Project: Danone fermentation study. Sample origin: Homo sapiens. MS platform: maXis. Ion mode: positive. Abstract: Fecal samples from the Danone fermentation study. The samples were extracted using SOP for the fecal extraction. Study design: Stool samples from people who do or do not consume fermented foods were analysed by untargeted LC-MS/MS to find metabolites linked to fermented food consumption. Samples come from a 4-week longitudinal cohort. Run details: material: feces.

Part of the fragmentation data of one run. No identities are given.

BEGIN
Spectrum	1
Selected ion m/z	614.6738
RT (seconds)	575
81.0599 : 3389
87.0748 : 4619
99.1169 : 2961
108.1258 : 4861
117.1342 : 10000
137.1562 : 3613
157.1654 : 1285
157.1812 : 2458
166.1914 : 1192
175.1995 : 4023
177.1907 : 1434
186.1958 : 2830
195.2178 : 1304
195.8787 : 1620
215.2304 : 3315
224.2605 : 1155
233.2636 : 5249
244.2585 : 1248
273.2906 : 1192
329.3346 : 1545
387.3882 : 1080
389.4004 : 3352
447.4623 : 4507
505.5324 : 2141
563.5840 : 1787
564.5992 : 1527
612.1363 : 1304
612.6450 : 1676
END

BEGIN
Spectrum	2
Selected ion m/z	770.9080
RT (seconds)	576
87.0754 : 1345
99.1088 : 378
117.1346 : 384
135.1646 : 326
175.1996 : 599
273.2958 : 352
279.3103 : 421
331.3597 : 341
485.4711 : 426
560.7578 : 589
561.7592 : 405
572.7578 : 2676
573.7596 : 1093
574.7717 : 594
590.7750 : 7334
591.7794 : 1960
592.7830 : 589
608.7895 : 652
609.7911 : 357
752.8924 : 10000
753.8127 : 457
753.8964 : 4250
754.8947 : 1119
767.8427 : 630
767.8867 : 441
768.8043 : 594
768.8956 : 552
770.9155 : 573
END

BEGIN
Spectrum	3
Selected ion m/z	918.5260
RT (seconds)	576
87.0753 : 3691
99.1168 : 4534
101.1333 : 3853
115.1172 : 3811
117.1341 : 10000
157.1805 : 4141
175.1979 : 7324
186.1953 : 5400
215.2274 : 4414
233.2625 : 5996
244.2574 : 5293
273.2899 : 6548
302.3226 : 4714
331.3482 : 4314
360.3860 : 3071
389.4034 : 4551
447.4630 : 6602
505.5265 : 6040
563.5922 : 5498
621.6547 : 5913
622.6649 : 2844
679.7207 : 7378
737.7838 : 7051
738.7913 : 2874
795.8472 : 5327
796.8525 : 2856
853.9067 : 4253
916.9734 : 8740
END

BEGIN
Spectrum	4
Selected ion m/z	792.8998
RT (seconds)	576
99.1177 : 253
101.1091 : 606
101.1327 : 241
151.1303 : 213
165.1480 : 191
175.1962 : 309
185.0821 : 185
195.2206 : 185
205.2343 : 185
216.2682 : 213
243.2449 : 185
253.9438 : 191
312.0097 : 202
337.2338 : 197
438.1094 : 185
448.5381 : 185
482.4888 : 185
496.5177 : 241
502.5907 : 180
689.6758 : 236
747.7759 : 230
789.3795 : 427
789.8542 : 225
789.9130 : 354
790.8689 : 623
790.9177 : 298
791.2224 : 197
792.8974 : 10000
END

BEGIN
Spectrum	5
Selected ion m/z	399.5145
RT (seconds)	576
97.1000 : 4870
98.9591 : 5126
101.1047 : 2819
105.1079 : 3460
109.1046 : 10000
116.0043 : 2435
121.1284 : 2435
122.1490 : 3460
123.1590 : 4870
135.1664 : 4101
159.1778 : 4357
160.1826 : 2819
161.9515 : 2050
162.1959 : 3588
163.1729 : 3460
185.2021 : 2691
187.0816 : 2435
193.2221 : 3332
209.9956 : 3588
243.1101 : 2307
268.2794 : 2307
283.1842 : 2948
298.3647 : 3076
299.2802 : 3204
303.2603 : 2819
331.3314 : 3076
395.2849 : 2307
397.4548 : 2948
END

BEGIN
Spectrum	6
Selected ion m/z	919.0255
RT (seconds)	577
87.0756 : 3279
99.1166 : 4956
101.1338 : 5723
115.1182 : 3726
117.1343 : 10000
157.1801 : 4597
159.1969 : 2429
175.1987 : 8003
186.1948 : 5259
215.2280 : 3933
233.2614 : 6133
244.2592 : 8618
273.2909 : 8613
302.3203 : 6343
302.8266 : 3167
331.3526 : 6001
360.3838 : 3772
389.4040 : 3491
447.4655 : 5142
505.5276 : 4829
563.5925 : 4878
621.6572 : 5352
679.7190 : 5386
737.7811 : 5776
795.8486 : 4778
853.9098 : 4136
916.9751 : 7534
917.4732 : 8120
END

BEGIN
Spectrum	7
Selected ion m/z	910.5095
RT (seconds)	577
87.0751 : 2605
99.1171 : 2886
101.1334 : 2069
108.1260 : 2247
115.1192 : 1814
117.1348 : 10000
118.1372 : 983
137.1578 : 1571
157.1846 : 2810
159.1978 : 1086
166.1885 : 1047
175.1978 : 7368
195.2225 : 1354
200.1955 : 932
204.2304 : 1188
233.2644 : 8096
262.2963 : 3538
291.3263 : 2656
291.8305 : 1864
292.3289 : 996
320.3515 : 983
349.3923 : 2273
378.4267 : 1226
407.4557 : 1749
425.4787 : 869
599.6597 : 1482
715.7931 : 1635
908.4823 : 1009
END

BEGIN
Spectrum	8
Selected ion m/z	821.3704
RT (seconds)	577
87.0756 : 722
99.1162 : 911
117.1344 : 1200
118.1389 : 467
157.1773 : 500
175.2020 : 711
177.1921 : 533
215.2341 : 655
255.2545 : 500
291.3446 : 511
322.3462 : 578
337.2235 : 1623
403.4857 : 589
541.5498 : 511
700.7464 : 500
720.7795 : 667
764.5089 : 444
765.1755 : 522
776.8507 : 467
797.8611 : 1000
798.3465 : 700
816.8869 : 455
817.8769 : 789
818.3853 : 3088
818.8912 : 1889
819.2278 : 478
819.3857 : 844
821.3735 : 10000
END

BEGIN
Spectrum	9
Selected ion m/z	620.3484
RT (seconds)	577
81.0592 : 2961
99.1165 : 3826
117.1331 : 6631
157.1631 : 6104
175.1972 : 7583
186.1955 : 3918
227.2851 : 4875
233.2590 : 3872
244.2603 : 3076
247.9227 : 9634
248.2564 : 3486
267.2780 : 7109
273.2847 : 3257
302.3213 : 3667
331.3335 : 2778
371.3792 : 2460
380.3901 : 5146
389.3996 : 10000
409.4205 : 4692
409.9233 : 3691
438.4542 : 4329
447.4600 : 6631
467.4848 : 4624
467.9916 : 2688
496.5103 : 2529
505.5239 : 7651
563.5876 : 3076
618.7141 : 2688
END

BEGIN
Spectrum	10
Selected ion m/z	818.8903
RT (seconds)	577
87.0768 : 1216
99.1163 : 1163
117.1351 : 1180
157.1789 : 948
195.2328 : 734
309.9335 : 662
337.2322 : 3237
338.2440 : 1109
410.8119 : 823
719.3585 : 680
734.3024 : 751
759.5205 : 751
764.8308 : 2236
765.1577 : 1109
797.8548 : 3865
798.3523 : 2539
798.8541 : 966
799.3817 : 1127
814.8287 : 787
814.8715 : 1556
815.3495 : 3845
815.7622 : 734
815.8648 : 10000
816.3777 : 4829
816.8735 : 7227
817.1955 : 1074
817.3802 : 751
818.8889 : 3811
END

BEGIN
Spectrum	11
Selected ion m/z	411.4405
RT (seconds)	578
83.1002 : 260
93.0879 : 172
105.0918 : 233
109.0864 : 227
109.1194 : 161
111.1392 : 177
121.1204 : 244
133.1275 : 344
145.1271 : 244
147.1446 : 260
149.1301 : 205
149.1559 : 360
161.1264 : 454
162.1391 : 244
175.1437 : 743
177.1978 : 449
189.1454 : 155
199.1832 : 150
209.2323 : 188
233.2645 : 161
251.1320 : 200
256.3159 : 172
275.3288 : 355
290.0158 : 183
298.3595 : 161
353.4009 : 166
378.0072 : 194
411.4391 : 10000
END

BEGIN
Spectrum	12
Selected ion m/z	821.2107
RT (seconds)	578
81.0456 : 537
99.0980 : 742
101.0884 : 495
115.0988 : 443
117.1115 : 699
157.1541 : 1373
215.1894 : 409
235.2005 : 409
293.2616 : 614
322.3016 : 443
337.1729 : 2473
338.1768 : 546
371.3107 : 367
651.6323 : 392
764.3442 : 375
764.6724 : 392
765.0093 : 759
797.6890 : 980
798.1901 : 588
817.2242 : 443
817.5020 : 495
817.7192 : 759
818.1627 : 1305
818.2220 : 2404
818.5460 : 443
818.7333 : 2610
819.2344 : 1024
821.2095 : 10000
END

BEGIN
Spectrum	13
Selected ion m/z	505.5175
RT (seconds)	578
108.1053 : 817
111.0601 : 572
118.1099 : 1035
121.0482 : 681
135.1120 : 817
135.1415 : 790
148.1491 : 763
149.1514 : 627
151.1488 : 599
194.8620 : 817
226.2594 : 1199
249.1064 : 572
310.3614 : 654
339.2223 : 654
357.2667 : 681
365.1989 : 599
389.3633 : 654
415.2951 : 763
421.0448 : 681
445.4578 : 654
449.3719 : 927
457.3595 : 2043
461.0919 : 627
483.8694 : 872
503.2952 : 1471
503.3806 : 10000
503.4633 : 1935
505.5177 : 9126
END

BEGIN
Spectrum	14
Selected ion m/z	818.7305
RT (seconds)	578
81.0466 : 920
99.0991 : 1720
101.0903 : 740
117.1111 : 2460
157.1503 : 1580
176.8290 : 880
233.2161 : 980
235.1974 : 740
337.1682 : 6460
338.1757 : 1260
505.4258 : 760
652.6199 : 840
764.3418 : 2040
764.6696 : 2321
765.0158 : 1920
792.1824 : 1000
797.6631 : 920
797.7014 : 1020
798.2098 : 1580
799.1862 : 820
814.6912 : 3220
814.7952 : 920
815.1881 : 4221
815.7179 : 10000
815.8841 : 760
816.2242 : 6982
816.7224 : 3440
817.2042 : 1000
END

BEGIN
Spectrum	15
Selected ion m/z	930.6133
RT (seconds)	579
87.0425 : 1794
99.0788 : 696
101.0938 : 850
117.0896 : 1059
175.1334 : 1332
233.1761 : 1045
331.2140 : 829
389.2563 : 1070
447.2908 : 1491
505.3342 : 2057
563.3776 : 1759
621.4179 : 2483
622.4256 : 1066
679.4626 : 2592
680.4608 : 692
737.5001 : 2562
738.5030 : 753
795.5485 : 1787
796.5470 : 987
853.5838 : 1491
854.5797 : 760
907.6115 : 789
911.6332 : 1384
926.7048 : 696
927.6584 : 937
928.1501 : 1783
928.6448 : 2407
930.6210 : 10000
END

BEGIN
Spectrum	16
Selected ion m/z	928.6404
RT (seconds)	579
87.0423 : 7686
117.0904 : 4602
175.1316 : 4717
233.1732 : 3123
389.2517 : 4819
447.2907 : 5078
505.3298 : 4756
561.3652 : 2250
563.3770 : 7109
564.3814 : 3315
621.4225 : 10000
622.4205 : 2737
679.4601 : 7441
737.5007 : 5259
738.5015 : 3342
795.5485 : 5410
796.5543 : 2866
853.5850 : 4460
854.5870 : 2390
907.6187 : 3406
908.1198 : 3611
908.6188 : 2159
911.6288 : 4653
912.6340 : 1992
921.1494 : 1915
925.6338 : 1927
926.6895 : 5410
928.6448 : 8071
END

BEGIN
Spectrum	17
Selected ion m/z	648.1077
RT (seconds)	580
115.0745 : 504
117.0921 : 773
158.9135 : 380
175.1306 : 497
215.1468 : 386
233.9348 : 352
285.8507 : 345
305.1671 : 317
337.0523 : 545
337.1040 : 10000
338.1088 : 952
339.1057 : 317
383.2798 : 414
438.2888 : 311
447.2972 : 290
641.1183 : 407
645.4797 : 607
645.5024 : 718
646.1264 : 338
646.4486 : 1187
646.5170 : 324
648.1055 : 7310
END

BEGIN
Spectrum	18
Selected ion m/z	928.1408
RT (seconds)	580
87.0424 : 3777
99.0785 : 947
115.0741 : 878
117.0892 : 2444
175.1311 : 921
233.1718 : 903
255.1575 : 852
313.2020 : 1102
371.2384 : 947
389.2533 : 1678
447.2918 : 2659
505.3333 : 2048
563.3756 : 2979
621.4215 : 1833
622.4191 : 1110
679.4563 : 2771
680.4637 : 1102
737.5124 : 1781
738.5049 : 1420
795.5386 : 1575
853.5826 : 2617
907.6138 : 3633
908.1130 : 2952
908.6183 : 1927
911.6369 : 1970
925.6688 : 1462
926.1762 : 1136
928.1452 : 10000
END

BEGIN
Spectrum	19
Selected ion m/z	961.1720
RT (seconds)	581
87.0424 : 289
99.0774 : 305
117.0908 : 558
175.1309 : 648
337.1021 : 289
371.2372 : 248
447.3002 : 236
505.3405 : 367
564.3823 : 220
621.4089 : 273
679.4529 : 399
737.5064 : 383
792.5947 : 1532
793.5897 : 766
794.5998 : 248
795.5300 : 452
931.6164 : 521
932.1552 : 322
957.6781 : 709
958.0009 : 407
958.1906 : 1287
958.3123 : 257
958.3552 : 244
958.6945 : 2130
959.1950 : 1193
959.4893 : 248
959.6624 : 3992
961.1667 : 10000
END

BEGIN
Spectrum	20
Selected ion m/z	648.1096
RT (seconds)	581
87.0415 : 252
99.0803 : 402
117.0899 : 569
175.1368 : 294
186.1241 : 887
234.1873 : 252
238.9442 : 261
244.1718 : 261
267.1789 : 392
302.2118 : 285
322.2020 : 247
337.1043 : 10000
338.1101 : 957
360.2485 : 271
361.2380 : 374
438.2911 : 322
525.3491 : 355
561.3658 : 229
563.3842 : 313
565.3752 : 229
574.9022 : 233
621.4130 : 229
641.1208 : 238
641.4585 : 243
644.7688 : 243
645.4986 : 621
646.4435 : 486
648.1100 : 7402
END

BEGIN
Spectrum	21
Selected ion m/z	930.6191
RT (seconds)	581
81.0311 : 257
87.0422 : 1039
99.0788 : 245
115.0754 : 285
117.0884 : 250
145.0868 : 274
175.1335 : 338
203.1265 : 237
389.2475 : 233
447.2942 : 308
505.3323 : 248
563.3777 : 333
621.4167 : 254
679.4581 : 303
737.5030 : 272
765.4976 : 233
795.5430 : 239
854.5914 : 254
907.6255 : 422
908.1228 : 643
908.6295 : 412
926.6785 : 611
927.1860 : 367
927.6348 : 259
927.6682 : 278
928.1399 : 3220
928.6443 : 3540
930.6217 : 10000
END

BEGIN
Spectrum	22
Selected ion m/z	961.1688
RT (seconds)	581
87.0440 : 192
117.0902 : 366
273.1838 : 380
331.2110 : 186
337.1025 : 256
445.2740 : 166
447.2919 : 276
503.3146 : 169
505.3344 : 220
561.3642 : 183
659.4338 : 200
679.4609 : 175
792.5968 : 513
793.6027 : 375
795.5404 : 256
796.5316 : 211
932.1573 : 197
957.1869 : 496
957.3064 : 220
957.6174 : 262
957.6866 : 420
958.1838 : 1488
958.3291 : 223
958.5529 : 192
958.6884 : 2065
959.1929 : 693
959.6587 : 4895
961.1683 : 10000
END

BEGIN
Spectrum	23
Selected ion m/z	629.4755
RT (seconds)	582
108.0864 : 646
117.0897 : 2328
157.1001 : 637
175.1327 : 1346
186.1251 : 1337
200.1181 : 555
244.1643 : 600
247.8235 : 528
267.1790 : 627
273.1897 : 1537
317.1713 : 10000
318.1718 : 2283
345.1977 : 709
351.2258 : 700
401.2677 : 545
429.2834 : 673
438.2844 : 627
447.2987 : 782
467.3111 : 536
505.3381 : 937
626.4413 : 627
626.5071 : 2410
627.0925 : 682
627.4688 : 1264
627.4973 : 1409
629.4705 : 9828
END

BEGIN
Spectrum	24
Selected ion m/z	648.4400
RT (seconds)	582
81.0278 : 582
99.0789 : 667
101.0938 : 341
117.0901 : 739
175.1310 : 494
186.1217 : 336
215.1446 : 471
228.8204 : 235
232.9089 : 230
244.1610 : 525
247.8340 : 282
267.1766 : 383
305.8729 : 515
325.2223 : 468
337.1027 : 7461
338.1115 : 739
447.2924 : 243
505.3293 : 246
563.3688 : 261
608.4161 : 225
619.3983 : 233
621.4111 : 313
645.4681 : 326
645.5082 : 248
646.1339 : 341
646.4473 : 791
646.7762 : 432
648.4415 : 10000
END

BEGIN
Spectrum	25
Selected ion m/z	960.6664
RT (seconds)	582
81.0305 : 155
99.0793 : 252
117.0891 : 381
175.1331 : 186
233.1765 : 192
447.2912 : 201
503.3297 : 150
505.3331 : 257
563.3721 : 148
621.4209 : 279
622.4249 : 148
677.4492 : 248
679.4559 : 376
680.4627 : 192
737.4962 : 235
792.5932 : 159
795.5356 : 292
796.5468 : 226
853.5837 : 150
911.6123 : 155
951.8831 : 170
957.1810 : 290
957.3177 : 179
957.6684 : 694
958.0154 : 139
958.1880 : 1681
958.6889 : 1736
960.6642 : 10000
END

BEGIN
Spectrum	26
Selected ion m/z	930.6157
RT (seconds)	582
81.0308 : 272
87.0422 : 1431
99.0786 : 207
117.0898 : 439
175.1303 : 240
203.1284 : 207
341.1887 : 191
447.2894 : 307
475.2841 : 187
505.3327 : 317
561.3722 : 185
621.4211 : 189
679.4642 : 193
795.5425 : 309
853.5772 : 309
878.5988 : 229
885.1097 : 227
907.6161 : 771
908.1230 : 784
908.6189 : 503
926.1743 : 179
926.6582 : 191
927.1976 : 183
927.6454 : 233
927.6921 : 231
928.1445 : 2113
928.6473 : 2522
930.6180 : 10000
END

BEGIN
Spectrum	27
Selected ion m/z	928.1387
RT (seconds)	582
87.0423 : 5317
99.0793 : 605
117.0899 : 1071
157.1171 : 768
233.1784 : 850
337.1088 : 678
371.2447 : 727
389.2477 : 711
445.2740 : 605
505.3443 : 605
515.3132 : 621
533.3318 : 1495
621.4173 : 703
679.4620 : 670
737.4975 : 1193
795.5399 : 621
853.5952 : 989
878.5796 : 686
881.5779 : 629
907.6185 : 3416
908.1185 : 2460
908.6235 : 2075
924.0153 : 1290
924.6308 : 654
925.6647 : 2075
926.1487 : 1797
926.6133 : 719
928.1376 : 10000
END

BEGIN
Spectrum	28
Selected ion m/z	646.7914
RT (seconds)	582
99.0819 : 808
117.0901 : 1639
164.9172 : 774
175.1360 : 1247
177.1120 : 866
186.1236 : 1720
233.1716 : 831
267.1764 : 2644
325.8859 : 866
337.1031 : 10000
389.2538 : 901
408.2574 : 981
438.2923 : 1478
445.2929 : 843
447.2899 : 1929
467.3162 : 1155
496.3341 : 831
525.3459 : 808
563.3802 : 1085
608.4120 : 947
621.4227 : 1085
643.4720 : 1097
644.4725 : 1016
646.7915 : 1605
END

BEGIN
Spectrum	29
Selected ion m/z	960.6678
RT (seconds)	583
99.0786 : 190
101.0955 : 140
115.0742 : 133
117.0897 : 157
157.1217 : 167
175.1337 : 124
244.1657 : 145
447.2944 : 123
505.3341 : 161
563.3793 : 162
621.4122 : 197
679.4564 : 294
737.5049 : 246
738.5035 : 236
795.5407 : 211
853.5916 : 120
854.5842 : 151
931.6367 : 133
950.1692 : 121
956.7236 : 136
957.1757 : 498
957.6837 : 554
958.0024 : 175
958.0953 : 186
958.1931 : 1973
958.3232 : 129
958.6928 : 2576
960.6657 : 10000
END

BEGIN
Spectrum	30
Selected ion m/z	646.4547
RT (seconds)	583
81.0314 : 1356
99.0789 : 1208
115.0734 : 2047
117.0905 : 2120
175.1320 : 2996
186.1204 : 1085
244.1656 : 2773
267.1738 : 1332
286.8631 : 1147
302.2069 : 1344
305.8747 : 1689
306.2101 : 1776
337.1058 : 10000
380.2505 : 986
387.2372 : 1159
389.2515 : 1183
390.2570 : 1048
409.2623 : 1147
447.2936 : 1171
496.3324 : 1320
505.3383 : 1874
506.3415 : 1097
563.3676 : 1849
621.4204 : 1320
643.4669 : 1208
643.5062 : 1011
644.4831 : 1097
646.4542 : 2170
END

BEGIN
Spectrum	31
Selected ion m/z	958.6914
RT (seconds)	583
87.0428 : 1929
99.0789 : 1287
115.0749 : 1385
117.0902 : 1630
157.1190 : 987
175.1335 : 1841
233.1755 : 1309
389.2473 : 1142
447.2918 : 1586
503.3185 : 1053
505.3350 : 2417
563.3743 : 964
621.4161 : 2439
677.4327 : 1431
679.4633 : 1641
680.4576 : 1031
737.5011 : 2727
738.4999 : 2350
795.5408 : 1940
796.5587 : 1031
853.5854 : 1763
854.5829 : 898
911.6177 : 1442
955.6754 : 1164
955.7170 : 1331
956.2278 : 1252
956.7122 : 1586
958.6871 : 10000
END

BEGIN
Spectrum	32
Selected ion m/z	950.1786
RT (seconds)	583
87.0414 : 1065
99.0779 : 1090
101.0952 : 2477
117.0887 : 2651
157.1236 : 1527
175.1330 : 2510
186.1240 : 1198
215.1423 : 1082
233.1730 : 1899
244.1677 : 1875
273.1848 : 2659
302.2081 : 1544
331.2274 : 1107
365.1388 : 1412
447.2912 : 1915
503.3130 : 1090
505.3393 : 1428
561.3577 : 1263
563.3772 : 1247
621.4193 : 1487
795.5427 : 1660
853.5870 : 1527
945.6456 : 5713
946.1510 : 10000
946.6459 : 6191
947.1419 : 2981
947.6610 : 2139
950.1719 : 1371
END

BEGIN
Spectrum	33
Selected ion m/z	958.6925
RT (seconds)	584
87.0429 : 937
117.0907 : 955
157.1200 : 756
175.1353 : 1111
233.1762 : 780
313.2000 : 712
331.2112 : 1105
389.2480 : 1611
445.2844 : 674
447.2928 : 1748
487.3188 : 843
505.3319 : 943
563.3784 : 1373
564.3839 : 930
621.4223 : 1392
679.4599 : 1399
737.4941 : 1486
738.5091 : 1274
795.5440 : 1661
796.5463 : 1137
853.5845 : 1074
911.6256 : 1442
912.6296 : 1018
955.6989 : 1099
956.1981 : 1024
956.7070 : 893
957.1734 : 1611
958.6927 : 10000
END

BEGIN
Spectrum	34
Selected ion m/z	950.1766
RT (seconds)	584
99.0801 : 1641
101.0950 : 1633
115.0731 : 2246
117.0902 : 2683
157.1241 : 1287
175.1302 : 2499
233.1705 : 2355
234.1755 : 953
244.1629 : 2703
273.1869 : 1681
302.2069 : 1681
302.7120 : 939
331.2308 : 1212
360.2474 : 1545
365.1363 : 1041
447.2917 : 1443
505.3406 : 1749
563.3769 : 1409
679.4586 : 1566
737.5000 : 1572
795.5488 : 1586
853.5901 : 1198
923.1353 : 1177
945.6420 : 5059
946.1455 : 10000
946.6521 : 8218
947.1403 : 2961
947.6530 : 1538
END

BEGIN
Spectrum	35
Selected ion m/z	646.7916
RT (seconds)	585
81.0301 : 3264
99.0788 : 3611
117.0888 : 7544
175.1313 : 2341
186.1236 : 3586
215.1431 : 2942
233.1736 : 1854
244.1647 : 1758
247.8307 : 4211
248.1676 : 1715
267.1759 : 3237
273.1812 : 1819
286.8576 : 2463
305.8729 : 3472
306.2079 : 1705
325.2178 : 2306
337.1051 : 10000
389.2527 : 2664
409.2679 : 2054
438.2877 : 3271
447.2958 : 3091
467.3132 : 1715
496.3280 : 1766
505.3341 : 1888
563.3897 : 2036
621.4215 : 2629
641.1175 : 2097
646.7963 : 2236
END

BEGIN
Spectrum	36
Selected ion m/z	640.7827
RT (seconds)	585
81.0292 : 4927
99.0798 : 3220
115.0747 : 2822
117.0895 : 8862
157.1203 : 3325
186.1224 : 3474
215.1443 : 5493
233.1756 : 3916
244.1658 : 4778
247.8313 : 4927
267.1767 : 4778
302.2066 : 3474
337.1034 : 3999
380.2451 : 4421
409.2636 : 3389
409.7681 : 3452
429.2846 : 4485
438.2930 : 3032
447.2938 : 6064
467.3094 : 3494
496.3244 : 3032
505.3356 : 4294
563.3758 : 5283
621.4159 : 3538
638.0941 : 7476
638.4295 : 10000
638.7681 : 6191
639.0975 : 2822
END

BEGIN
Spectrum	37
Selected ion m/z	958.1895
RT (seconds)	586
87.0424 : 490
99.0796 : 521
117.0903 : 1096
157.1228 : 855
175.1315 : 697
233.1751 : 847
302.2068 : 433
313.1979 : 547
331.2272 : 428
389.2489 : 663
447.2943 : 1031
505.3386 : 1072
563.3759 : 1448
564.3832 : 459
621.4238 : 1104
622.4271 : 469
679.4590 : 1577
680.4645 : 660
737.5049 : 1971
738.5050 : 795
795.5427 : 922
796.5477 : 847
853.5876 : 801
911.6248 : 632
949.6776 : 539
955.7112 : 1256
956.2125 : 725
958.1891 : 10000
END

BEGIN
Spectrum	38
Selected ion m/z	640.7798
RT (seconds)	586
81.0298 : 2979
87.0429 : 4565
99.0816 : 4827
115.0741 : 6348
117.0884 : 10000
157.1206 : 3958
175.1328 : 6367
186.1250 : 4653
215.1461 : 3066
233.1701 : 3914
247.8286 : 6411
267.1742 : 5977
302.2064 : 5825
313.2011 : 3086
337.1054 : 3586
371.2459 : 3870
380.2509 : 3303
389.2521 : 5347
438.2838 : 6826
447.2931 : 9326
467.3078 : 4153
496.3277 : 4521
505.3324 : 6499
563.3765 : 3152
621.4205 : 6392
638.0935 : 6045
638.4290 : 9741
638.7580 : 6216
END

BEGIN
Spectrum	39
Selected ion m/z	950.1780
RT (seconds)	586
99.0783 : 1721
101.0952 : 2140
115.0740 : 1459
117.0899 : 4114
157.1242 : 1121
159.1354 : 933
175.1311 : 2300
186.1205 : 853
215.1463 : 1571
233.1720 : 2107
244.1653 : 2386
273.1862 : 2017
302.2075 : 2290
331.2284 : 1882
389.2494 : 1329
447.2946 : 2118
505.3302 : 1228
563.3759 : 2006
621.4194 : 2123
679.4660 : 1840
737.5029 : 2145
795.5454 : 2214
853.5777 : 1748
911.6330 : 1372
945.6411 : 4419
946.1460 : 10000
946.6458 : 6938
947.1475 : 3218
END

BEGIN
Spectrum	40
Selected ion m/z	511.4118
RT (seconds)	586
99.0787 : 414
103.9061 : 385
123.1160 : 459
142.9369 : 9199
144.9352 : 1169
148.1234 : 444
160.9492 : 1301
176.0276 : 370
205.2054 : 385
227.1420 : 2781
227.2232 : 340
253.2686 : 725
254.2519 : 1287
255.2460 : 385
282.2855 : 621
293.2887 : 340
301.3196 : 459
446.4871 : 399
463.1700 : 562
476.1388 : 666
496.4505 : 488
508.5815 : 1095
509.2536 : 577
509.3259 : 429
509.4286 : 710
509.5190 : 1301
509.5819 : 1154
511.4118 : 10000
END

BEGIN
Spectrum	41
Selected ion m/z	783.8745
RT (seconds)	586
81.0318 : 408
87.0423 : 1067
117.0890 : 867
175.1394 : 659
215.1430 : 357
233.1804 : 438
244.1636 : 659
258.1637 : 387
383.2634 : 319
409.2607 : 357
438.7844 : 302
447.2893 : 298
496.8305 : 361
505.3598 : 319
525.3466 : 361
554.3754 : 510
583.3879 : 306
612.9033 : 306
621.4196 : 629
737.4976 : 740
780.5797 : 497
781.2125 : 685
781.5366 : 1459
781.8828 : 1879
782.2147 : 1526
783.8766 : 10000
END

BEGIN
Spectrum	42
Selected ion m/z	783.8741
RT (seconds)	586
87.0418 : 403
99.0797 : 316
117.0890 : 302
175.1331 : 341
200.1194 : 257
244.1648 : 338
267.1762 : 241
273.1905 : 266
286.8579 : 260
306.2087 : 327
325.2194 : 347
438.2859 : 311
445.2343 : 252
467.3058 : 383
496.8277 : 313
554.3834 : 431
563.3756 : 280
621.4128 : 325
679.4627 : 257
776.2097 : 249
776.5385 : 271
780.2130 : 249
780.5577 : 336
781.2049 : 929
781.5488 : 1399
781.8926 : 1665
782.2271 : 2362
783.8763 : 10000
END

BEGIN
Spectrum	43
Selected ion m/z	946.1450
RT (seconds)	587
99.0790 : 1253
101.0944 : 932
117.0902 : 3347
157.1202 : 782
175.1348 : 1414
186.1268 : 1054
233.1719 : 1386
244.1684 : 1354
273.1861 : 1537
302.2076 : 1189
331.2233 : 1441
360.2474 : 873
389.2490 : 991
447.2864 : 1119
505.3380 : 1959
563.3765 : 1794
621.4183 : 2392
679.4614 : 1643
737.5012 : 2003
738.4990 : 734
795.5452 : 1734
853.5827 : 1028
911.6233 : 1269
922.6360 : 1092
943.1663 : 1676
943.6634 : 1708
944.1770 : 1274
946.1451 : 10000
END

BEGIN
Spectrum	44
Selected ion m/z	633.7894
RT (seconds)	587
81.0297 : 2451
87.0434 : 4744
99.0796 : 2345
101.0932 : 1243
108.0848 : 6216
115.0737 : 2061
117.0920 : 2966
137.1041 : 1510
157.1016 : 1670
157.1203 : 1261
175.1309 : 2576
195.1459 : 3481
195.8035 : 1527
215.1438 : 1830
233.1691 : 1990
234.1740 : 1136
254.1787 : 1030
273.1941 : 1527
302.2097 : 995
319.1873 : 10000
320.1871 : 1155
417.2455 : 1119
447.2904 : 2310
448.2937 : 1083
505.3368 : 1741
563.3663 : 2273
631.4167 : 2805
631.4966 : 6660
END

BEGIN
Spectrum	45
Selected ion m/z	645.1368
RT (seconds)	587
81.0295 : 6909
99.0795 : 3662
117.0900 : 6582
157.1227 : 3833
175.1329 : 5918
186.1242 : 5767
215.1460 : 3772
244.1640 : 4700
247.8288 : 7388
248.1656 : 4312
267.1778 : 10000
273.1826 : 5317
286.8566 : 3308
302.2021 : 3430
305.8691 : 3647
325.2175 : 3848
331.2183 : 3987
380.2431 : 3430
389.2510 : 7046
409.2693 : 3337
409.7706 : 4854
438.2917 : 6060
447.2924 : 7466
467.3070 : 5288
496.3287 : 4761
505.3334 : 7031
563.3811 : 6274
621.4158 : 6489
END

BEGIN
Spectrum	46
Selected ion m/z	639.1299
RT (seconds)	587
81.0289 : 4519
87.0404 : 3599
99.0778 : 5483
115.0735 : 3577
117.0893 : 10000
175.1315 : 4883
215.1461 : 6851
233.1740 : 3469
244.1683 : 5674
247.8309 : 6382
267.1765 : 6533
273.1864 : 3748
325.2062 : 3340
337.1109 : 3447
371.2412 : 3640
380.2485 : 4583
380.7469 : 4004
389.2492 : 3940
409.2685 : 4797
438.2866 : 6597
438.7895 : 5161
447.2867 : 6812
448.2949 : 3877
467.3085 : 3833
496.3383 : 4968
505.3339 : 8032
525.3548 : 3318
621.4098 : 3469
END

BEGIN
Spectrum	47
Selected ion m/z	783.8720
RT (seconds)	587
81.0310 : 291
87.0429 : 446
115.0731 : 302
117.0902 : 312
157.1215 : 251
175.1334 : 521
215.1456 : 328
229.1431 : 262
305.8665 : 262
363.9135 : 246
389.2447 : 342
409.2672 : 280
438.2901 : 280
505.3344 : 363
525.3412 : 270
563.3774 : 328
621.4282 : 331
738.4972 : 248
780.5721 : 582
781.2113 : 988
781.5480 : 983
781.8796 : 2024
782.2217 : 2397
783.8756 : 10000
END

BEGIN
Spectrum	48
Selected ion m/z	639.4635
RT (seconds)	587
81.0294 : 7969
87.0437 : 5633
99.0789 : 5937
101.0946 : 4813
117.0895 : 7148
157.1212 : 5023
175.1316 : 8085
186.1221 : 7290
215.1486 : 3784
233.1723 : 5233
247.8307 : 9605
267.1799 : 4906
325.1989 : 6966
337.1032 : 8551
371.2403 : 5187
380.2472 : 5983
389.2527 : 6261
390.2512 : 4159
409.2648 : 10000
438.2853 : 5446
447.2921 : 9017
467.3043 : 5350
467.8144 : 4580
496.3293 : 6520
505.3339 : 8622
525.3459 : 4486
563.3776 : 6125
621.4236 : 7477
END

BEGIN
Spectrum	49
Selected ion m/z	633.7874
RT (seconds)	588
81.0291 : 1287
87.0414 : 2268
99.0791 : 2573
101.0955 : 1964
108.0843 : 4067
117.0886 : 3735
137.1056 : 3486
157.1075 : 2421
159.1368 : 1508
175.1307 : 3306
195.1503 : 2615
204.1535 : 1259
206.1422 : 1204
215.1452 : 1978
233.1739 : 1895
253.8472 : 1231
273.1887 : 1881
291.2119 : 1978
319.1852 : 8145
320.1920 : 3721
337.1087 : 1383
389.2500 : 1951
447.2965 : 1964
505.3363 : 1591
563.3866 : 1978
585.3764 : 1438
631.3946 : 2615
631.4889 : 10000
END

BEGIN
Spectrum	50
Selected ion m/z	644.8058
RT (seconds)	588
81.0302 : 5103
99.0785 : 4795
117.0898 : 9839
157.1213 : 4558
186.1213 : 6348
233.1746 : 3718
247.8284 : 8184
248.1662 : 3979
267.1762 : 4636
273.1868 : 3435
286.8588 : 3877
305.8713 : 4524
325.2163 : 5205
380.2467 : 4250
389.2487 : 7300
409.2672 : 7549
409.7700 : 4219
438.2902 : 8936
438.7906 : 3198
447.2927 : 9194
467.3074 : 5103
467.8119 : 5996
496.3311 : 2981
496.8304 : 3298
505.3335 : 5625
563.3729 : 10000
621.4174 : 6816
641.1170 : 3298
END

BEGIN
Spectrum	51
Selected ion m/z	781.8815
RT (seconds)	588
87.0424 : 6293
115.0719 : 2754
117.0898 : 3259
157.1226 : 3764
175.1291 : 4268
186.1222 : 3539
233.1765 : 4522
305.8777 : 3400
447.2884 : 3400
467.3031 : 2612
496.3266 : 3400
525.3509 : 2668
525.8563 : 2668
554.3709 : 3315
679.4593 : 3427
737.5017 : 5449
778.5533 : 3793
779.5172 : 4129
779.5627 : 5029
779.6249 : 2444
779.8782 : 2837
780.2383 : 2361
781.8796 : 10000
END
